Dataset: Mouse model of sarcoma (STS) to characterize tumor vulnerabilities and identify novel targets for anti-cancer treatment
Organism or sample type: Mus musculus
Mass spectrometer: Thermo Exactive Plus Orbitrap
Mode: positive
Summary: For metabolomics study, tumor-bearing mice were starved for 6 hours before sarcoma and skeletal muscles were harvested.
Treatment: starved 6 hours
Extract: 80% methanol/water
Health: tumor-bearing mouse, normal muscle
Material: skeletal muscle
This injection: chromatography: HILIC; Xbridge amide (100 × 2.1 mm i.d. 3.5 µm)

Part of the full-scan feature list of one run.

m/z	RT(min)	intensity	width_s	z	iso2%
123.052	2.38	4.8e4	12	-	-
94.065	2.38	4.4e4	23	-	-
634.541	2.38	4.3e4	25	1	-
138.092	2.38	3.0e4	12	-	-
344.042	2.38	2.9e4	14	-	-
208.046	2.38	2.4e4	10	-	-
182.048	2.40	3.9e4	29	-	-
102.128	2.40	3.0e4	14	-	-
138.055	2.40	2.9e4	12	-	-
144.982	2.42	2.5e5	16	-	-
386.342	2.42	2.0e5	13	1	-
413.266	2.42	7.9e4	11	-	-
329.230	2.42	5.5e4	14	-	-
257.136	2.42	5.0e4	12	-	-
391.780	2.42	4.8e4	11	-	-
84.081	2.42	4.8e4	12	-	-
157.084	2.42	4.5e4	20	-	-
237.137	2.42	4.3e4	23	-	-
601.366	2.42	4.1e4	7	-	-
267.181	2.42	2.8e4	12	-	-
158.118	2.42	2.5e4	9	-	-
271.188	2.42	2.3e4	10	-	-
721.056	2.42	2.3e4	6	-	-
110.060	2.42	2.2e4	11	-	-
356.353	2.44	5.1e5	9	1	-
397.379	2.44	2.2e5	9	1	-
385.347	2.44	5.8e4	8	-	-
181.038	2.44	5.1e4	22	-	-
301.178	2.44	4.5e4	20	-	-
367.337	2.44	4.4e4	8	-	-
533.351	2.44	3.4e4	8	-	-
186.076	2.44	3.3e4	24	-	-
474.380	2.44	3.1e4	7	-	-
345.204	2.44	3.1e4	12	-	-
194.135	2.44	2.8e4	19	-	-
675.676	2.44	2.6e4	5	-	-
602.366	2.44	2.6e4	4	-	-
222.097	2.44	2.3e4	12	-	-
84.584	2.44	2.1e4	5	-	-
708.651	2.46	5.1e4	12	-	-
441.369	2.48	2.1e4	6	-	-
638.337	2.50	4.1e5	12	1	11
71.083	2.50	2.4e5	5	1	-
401.342	2.50	2.1e5	11	-	-
501.055	2.50	1.5e5	9	-	-
540.426	2.50	1.3e5	9	1	-
666.369	2.50	1.2e5	12	1	-
663.455	2.50	6.1e4	25	-	-
601.868	2.50	3.7e4	7	-	-
497.373	2.50	3.4e4	7	-	-
550.064	2.50	3.1e4	11	-	-
452.322	2.50	3.1e4	20	-	-
734.666	2.50	2.4e4	5	-	-
621.311	2.52	4.0e5	12	1	8
711.070	2.52	3.8e5	19	-	-
430.285	2.52	2.5e5	8	1	-
444.057	2.52	2.1e5	19	-	-
92.828	2.52	2.0e5	13	-	-
499.058	2.52	1.7e5	13	-	-
448.051	2.52	1.4e5	23	-	-
372.300	2.52	1.4e5	12	-	-
497.060	2.52	1.2e5	13	-	-
758.651	2.52	1.2e5	11	1	-
719.058	2.52	9.5e4	18	-	-
458.384	2.52	9.3e4	14	-	-
544.351	2.52	7.0e4	8	2	-
93.079	2.52	6.9e4	13	-	-
503.051	2.52	6.4e4	9	-	-
392.287	2.52	6.2e4	13	-	-
351.913	2.52	4.9e4	7	-	-
554.057	2.52	4.9e4	19	-	-
552.061	2.52	4.4e4	20	-	-
707.076	2.52	4.3e4	19	-	-
113.133	2.52	3.9e4	8	-	-
92.954	2.52	3.8e4	9	-	-
122.097	2.52	3.4e4	17	-	-
548.427	2.52	2.7e4	12	2	-
214.159	2.52	2.5e4	12	-	-
231.171	2.52	2.3e4	8	-	-
447.348	2.54	1.1e5	13	-	-
137.071	2.54	9.1e4	15	-	-
470.317	2.54	5.4e4	6	-	-
371.551	2.54	4.4e4	12	-	-
614.405	2.54	4.3e4	11	-	-
115.070	2.54	3.4e4	24	-	-
120.045	2.54	2.8e4	7	-	-
372.260	2.54	2.7e4	7	-	-
101.063	2.54	2.6e4	8	-	-
223.170	2.54	2.5e4	9	-	-
359.241	2.56	3.3e5	23	1	-
103.956	2.56	1.5e5	8	-	-
398.242	2.56	1.2e5	23	1	-
467.231	2.56	9.6e4	11	-	-
371.361	2.56	8.2e4	11	-	-
451.256	2.56	8.1e4	8	-	-
489.359	2.56	2.4e4	6	-	-
182.191	2.56	2.2e4	12	-	-
763.606	2.58	5.5e5	12	1	12
713.067	2.58	4.6e5	19	1	81
96.922	2.58	3.9e5	25	-	-
